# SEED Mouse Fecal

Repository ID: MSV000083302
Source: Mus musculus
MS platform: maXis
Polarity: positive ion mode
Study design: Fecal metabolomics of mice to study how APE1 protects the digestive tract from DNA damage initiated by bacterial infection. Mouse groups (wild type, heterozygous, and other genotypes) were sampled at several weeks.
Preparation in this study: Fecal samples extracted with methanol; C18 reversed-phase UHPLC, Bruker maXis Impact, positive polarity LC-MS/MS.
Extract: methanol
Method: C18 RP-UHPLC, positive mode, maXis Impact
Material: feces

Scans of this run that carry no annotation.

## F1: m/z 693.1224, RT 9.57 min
693.119 1000
329.153 34
447.286 30
133.086 30
117.089 28
181.082 27
123.041 26
197.077 23
505.330 21
211.092 20
389.247 20
393.208 18
209.078 18
563.361 18
193.082 17
177.109 17
137.057 17
385.178 16
621.403 16
271.112 15
679.449 15
89.059 15

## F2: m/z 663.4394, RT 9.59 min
663.435 1000
123.041 52
117.090 43
329.153 42
137.057 41
175.132 38
181.082 36
255.118 35
193.083 33
115.075 30
661.529 28
197.076 27
447.287 26
211.095 26
87.043 25
233.172 24
195.099 24
123.080 23
157.121 23
209.076 22
421.236 22
660.540 21

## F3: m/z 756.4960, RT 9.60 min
756.492 1000
123.041 37
89.059 32
133.086 30
177.110 26
195.097 24
117.090 23
175.134 22
181.082 21
329.155 20
211.091 20
193.082 19
197.078 18
209.076 18
137.056 17
237.108 15
385.182 15
753.383 14
253.102 14
754.496 13
267.115 13
233.173 12

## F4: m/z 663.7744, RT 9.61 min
663.769 1000
123.041 49
197.078 47
329.154 28
193.084 27
175.134 26
237.110 25
389.251 25
505.327 25
345.151 22
563.371 22
99.080 22
209.078 22
271.113 21
195.098 21
621.414 21
181.082 21
123.080 20
661.538 19
115.075 19
117.089 19
447.285 18

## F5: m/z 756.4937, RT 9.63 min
756.493 1000
133.085 59
123.040 54
147.102 29
209.076 29
89.059 28
197.078 28
177.111 28
223.092 26
211.093 25
253.102 24
221.115 23
181.083 22
137.058 20
329.157 19
195.101 18
97.065 18
175.131 17
383.195 17
753.479 17
179.065 17
267.119 17

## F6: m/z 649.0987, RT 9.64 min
649.095 1000
329.155 51
123.041 51
117.090 44
137.057 41
255.118 39
505.327 31
181.081 31
108.086 30
233.173 27
447.286 27
197.076 25
647.320 25
389.248 25
211.092 24
195.097 23
341.157 21
99.081 21
309.168 20
647.456 20
221.113 20
175.131 20

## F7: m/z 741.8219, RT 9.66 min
741.818 1000
197.077 35
133.086 34
117.090 33
181.082 32
237.108 32
137.058 31
89.060 29
329.154 27
123.040 25
195.097 23
209.076 22
115.075 21
177.110 21
157.121 20
193.082 19
739.473 18
255.118 18
295.149 17
739.404 16
739.354 16
251.125 15

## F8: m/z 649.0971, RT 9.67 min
649.095 1000
329.154 45
123.042 37
447.292 33
195.098 31
117.091 28
181.082 27
341.155 25
197.075 24
647.508 23
646.537 22
647.443 22
255.118 22
175.132 22
237.108 21
389.247 19
251.124 19
505.333 19
137.056 18
193.085 18
647.319 18
563.366 17

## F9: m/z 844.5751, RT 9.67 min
844.574 1000
447.291 23
563.371 22
679.455 19
621.414 19
505.332 18
389.250 17
117.091 15
175.133 15
737.497 15
186.122 11
795.538 11
157.122 9
738.498 8
233.173 7
313.197 7
197.078 6
331.207 6
99.082 6
448.296 6
237.108 6
215.157 5

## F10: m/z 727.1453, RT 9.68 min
727.143 1000
123.042 29
725.226 26
725.478 26
181.080 26
133.085 25
117.090 24
177.114 22
724.974 22
223.095 20
197.077 19
237.109 19
175.131 18
255.118 17
195.096 16
447.286 15
87.044 15
329.154 15
723.471 14
137.056 14
209.077 14
108.086 14

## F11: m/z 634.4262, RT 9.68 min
634.419 1000
631.649 72
329.154 66
123.041 65
631.403 60
631.902 52
255.118 46
197.079 40
137.056 39
389.251 34
209.077 33
447.289 31
181.083 30
632.151 30
193.083 30
621.415 29
631.514 28
571.503 25
117.091 25
295.151 21
108.086 21
237.108 20

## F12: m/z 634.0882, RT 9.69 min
634.085 1000
123.041 71
631.655 68
329.155 62
631.406 46
631.513 42
631.904 40
137.057 35
197.077 33
117.090 30
175.132 29
632.156 28
447.291 27
505.330 27
211.093 25
181.082 25
389.242 24
255.118 23
209.076 22
183.061 21
295.151 20
237.110 20

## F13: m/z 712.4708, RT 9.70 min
712.468 1000
123.041 34
133.085 30
137.058 29
117.090 29
175.131 28
329.156 23
197.077 22
181.084 22
255.117 20
157.121 19
195.100 19
267.119 17
311.146 16
403.194 15
211.089 15
87.044 15
115.075 15
237.113 15
193.082 14
505.325 13
177.114 13

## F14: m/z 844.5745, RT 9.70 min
844.574 1000
563.375 21
679.453 20
389.248 19
447.290 19
790.515 19
737.496 19
790.857 18
117.091 17
175.132 17
505.331 17
790.182 16
621.416 16
123.040 13
791.184 10
133.085 10
186.121 9
331.206 9
795.540 8
738.501 8
157.120 8
233.173 8

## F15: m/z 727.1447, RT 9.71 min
727.143 1000
123.042 59
725.485 33
117.091 31
725.224 28
133.085 27
137.056 27
447.284 25
329.156 24
233.172 22
295.150 21
197.076 20
193.083 20
195.101 19
181.083 19
237.107 19
89.060 18
307.151 18
393.206 16
724.977 15
725.377 15
251.124 15

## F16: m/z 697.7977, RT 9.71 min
697.794 1000
123.041 51
137.056 33
117.090 31
175.132 29
197.078 28
237.109 28
209.078 27
181.082 27
193.082 26
133.087 24
157.122 19
255.118 19
369.184 18
211.092 17
391.229 16
179.066 15
115.074 14
323.144 14
329.150 14
195.099 14
417.261 14

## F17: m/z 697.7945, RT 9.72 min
697.791 1000
123.042 45
133.085 31
209.077 30
193.081 25
115.074 25
137.056 25
117.092 24
181.083 24
223.092 23
175.132 23
89.060 23
197.077 22
389.246 21
237.107 21
255.121 20
108.086 17
329.155 17
505.331 16
211.092 16
267.118 16
381.193 16

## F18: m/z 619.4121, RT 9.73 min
619.409 1000
540.001 914
477.985 375
558.013 265
475.990 178
455.984 167
393.967 142
415.970 141
413.974 105
331.952 94
123.040 90
541.001 68
329.157 66
457.980 65
137.056 65
351.957 62
181.082 56
617.465 51
289.941 50
333.948 46
269.935 46
447.288 44

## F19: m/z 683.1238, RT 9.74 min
683.117 1000
123.041 71
181.083 48
117.089 48
237.109 33
197.079 31
137.057 30
255.118 30
195.097 29
211.091 28
681.345 26
133.088 25
679.441 24
329.151 24
175.134 24
391.231 24
157.121 23
381.186 23
253.102 23
505.327 22
341.154 22
679.688 22

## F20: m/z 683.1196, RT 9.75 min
683.115 1000
123.040 50
137.055 37
197.077 35
115.074 33
209.075 33
329.152 31
195.097 30
193.081 29
117.091 26
181.081 25
253.100 23
237.107 21
175.131 21
325.155 21
255.118 20
133.085 19
99.078 18
381.180 18
341.154 17
123.080 17
679.436 17

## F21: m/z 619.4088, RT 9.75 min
539.999 1000
619.406 746
477.985 354
558.010 319
475.988 211
393.966 199
331.950 132
455.983 129
415.968 115
413.973 108
123.040 67
541.002 64
351.957 61
457.980 58
289.940 56
333.948 50
617.471 49
373.960 41
353.954 41
416.953 39
125.990 38
329.154 38

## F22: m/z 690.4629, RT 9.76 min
123.041 1000
117.090 818
329.151 733
687.548 591
181.082 575
197.076 560
389.246 514
209.079 497
409.258 481
447.285 469
133.085 435
137.058 434
369.191 407
385.182 398
195.094 395
621.414 387
175.131 383
237.107 375
193.082 366
99.080 351
255.118 347
253.101 336

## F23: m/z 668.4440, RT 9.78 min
668.435 1000
123.041 84
666.689 52
137.055 50
117.090 47
255.117 43
237.106 42
329.153 41
115.074 41
181.082 38
175.130 37
183.060 37
666.939 35
209.074 34
666.442 32
447.287 32
99.079 31
197.076 31
195.098 30
133.084 30
233.171 30
157.119 29

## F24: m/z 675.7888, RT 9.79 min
117.090 1000
329.152 951
123.040 792
197.075 785
447.286 722
461.283 713
137.056 658
380.237 629
181.081 624
175.131 613
673.529 590
403.239 588
123.078 557
505.323 550
195.097 481
563.367 476
432.264 475
233.172 472
377.209 438
435.248 432
115.074 419
157.120 412

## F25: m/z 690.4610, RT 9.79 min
329.151 1000
123.039 616
181.081 607
255.116 573
687.541 538
117.089 521
195.097 521
197.076 519
137.056 485
687.507 459
447.283 444
483.297 405
389.247 402
209.074 385
133.083 382
425.256 366
157.119 355
454.273 338
295.148 333
438.280 329
505.327 326
305.151 318

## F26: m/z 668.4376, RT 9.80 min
668.434 1000
123.039 38
117.089 36
666.685 34
237.107 28
447.285 26
666.434 25
233.170 24
181.082 23
255.114 22
391.221 20
505.326 19
157.120 18
329.152 18
137.056 18
295.147 18
389.243 17
197.076 17
311.142 17
87.043 17
195.096 16
115.074 16

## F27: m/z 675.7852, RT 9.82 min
123.039 1000
447.287 686
117.089 671
181.082 668
137.054 635
490.303 630
403.242 595
329.154 589
133.084 583
389.242 579
432.264 575
461.282 487
237.108 477
505.322 475
673.530 474
195.094 472
209.075 443
197.076 433
385.175 415
519.320 398
409.259 389
673.428 387

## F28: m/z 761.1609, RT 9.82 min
761.158 1000
133.084 37
123.040 22
197.074 21
137.055 19
181.082 17
117.089 16
193.080 16
89.058 16
209.076 15
758.238 15
759.566 15
387.191 14
175.131 14
255.116 13
99.078 13
211.090 13
758.492 13
403.236 13
87.042 13
757.582 12
443.222 12

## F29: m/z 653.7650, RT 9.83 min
653.760 1000
123.041 57
175.129 38
447.286 36
137.055 35
117.089 34
237.105 32
329.154 30
197.076 29
389.244 29
157.120 26
505.326 26
563.368 26
181.080 25
195.096 25
115.074 23
99.078 23
621.399 22
87.044 21
193.081 21
651.418 21
209.075 20

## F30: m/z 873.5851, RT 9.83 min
873.584 1000
679.448 23
621.403 21
447.286 20
505.324 19
389.245 19
117.089 18
737.485 18
563.369 17
175.130 16
795.528 16
186.122 13
157.101 11
157.118 11
853.562 10
233.170 10
123.039 10
680.453 8
738.484 8
99.079 7
115.074 7
331.203 6
